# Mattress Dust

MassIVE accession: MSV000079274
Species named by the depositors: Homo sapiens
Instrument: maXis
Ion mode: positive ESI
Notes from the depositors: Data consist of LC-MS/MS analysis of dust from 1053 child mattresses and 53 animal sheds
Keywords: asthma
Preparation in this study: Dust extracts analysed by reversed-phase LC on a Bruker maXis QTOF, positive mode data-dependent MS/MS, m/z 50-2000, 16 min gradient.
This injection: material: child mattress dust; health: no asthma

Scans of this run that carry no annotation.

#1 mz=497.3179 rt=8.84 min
strong (>30%): 497.318
medium (5-30%): 333.187 428.216 494.811
weak (<5%): 177.114 377.206 427.212 443.301

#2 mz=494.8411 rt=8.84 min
strong (>30%): 133.087 177.114 333.187 427.212

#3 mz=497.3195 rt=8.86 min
strong (>30%): 497.318
medium (5-30%): 177.110 427.213
weak (<5%): 133.089 144.076 333.185 494.313 494.820

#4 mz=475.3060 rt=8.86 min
strong (>30%): 475.304
medium (5-30%): 133.086 144.080 377.220 472.298 473.343
weak (<5%): 375.213

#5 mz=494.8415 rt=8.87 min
strong (>30%): 133.086 333.188 427.208 428.211

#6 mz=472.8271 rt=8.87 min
strong (>30%): 133.086 144.078 177.111 277.103 289.163 377.215

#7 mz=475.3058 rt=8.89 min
strong (>30%): 475.306
medium (5-30%): 144.077 177.113 277.096 333.194 472.294 472.794 473.344
weak (<5%): 377.214

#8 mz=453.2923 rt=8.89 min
strong (>30%): 453.291
medium (5-30%): 375.199 377.216 450.277

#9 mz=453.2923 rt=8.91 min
strong (>30%): 453.293
medium (5-30%): 133.085 377.210
weak (<5%): 450.276 450.785

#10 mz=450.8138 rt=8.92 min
strong (>30%): 289.160 369.297

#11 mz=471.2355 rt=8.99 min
strong (>30%): 471.235
medium (5-30%): 142.938 392.276

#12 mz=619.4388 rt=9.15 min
strong (>30%): 619.438
weak (<5%): 619.280

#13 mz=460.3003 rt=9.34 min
strong (>30%): 460.298 460.800

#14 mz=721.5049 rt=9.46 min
strong (>30%): 721.508
weak (<5%): 720.118

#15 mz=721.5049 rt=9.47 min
strong (>30%): 721.506

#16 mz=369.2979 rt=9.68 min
strong (>30%): 369.297
medium (5-30%): 106.087 311.294 354.338

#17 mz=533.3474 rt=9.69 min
strong (>30%): 533.346
medium (5-30%): 377.213
weak (<5%): 177.115

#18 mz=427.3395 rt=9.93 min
strong (>30%): 427.339
medium (5-30%): 339.323

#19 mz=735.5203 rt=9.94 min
strong (>30%): 735.521

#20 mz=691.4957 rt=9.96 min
strong (>30%): 691.495

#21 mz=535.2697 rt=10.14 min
strong (>30%): 535.270
weak (<5%): 447.218 462.236 463.238 463.284 464.286 476.261 492.249 506.231 507.266 508.279 520.251

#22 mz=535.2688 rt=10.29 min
strong (>30%): 535.269
medium (5-30%): 434.227 435.257 437.270 447.220 496.301 506.227 507.280 508.284

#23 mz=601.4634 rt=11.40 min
strong (>30%): 601.463
weak (<5%): 600.455

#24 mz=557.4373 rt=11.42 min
strong (>30%): 557.438
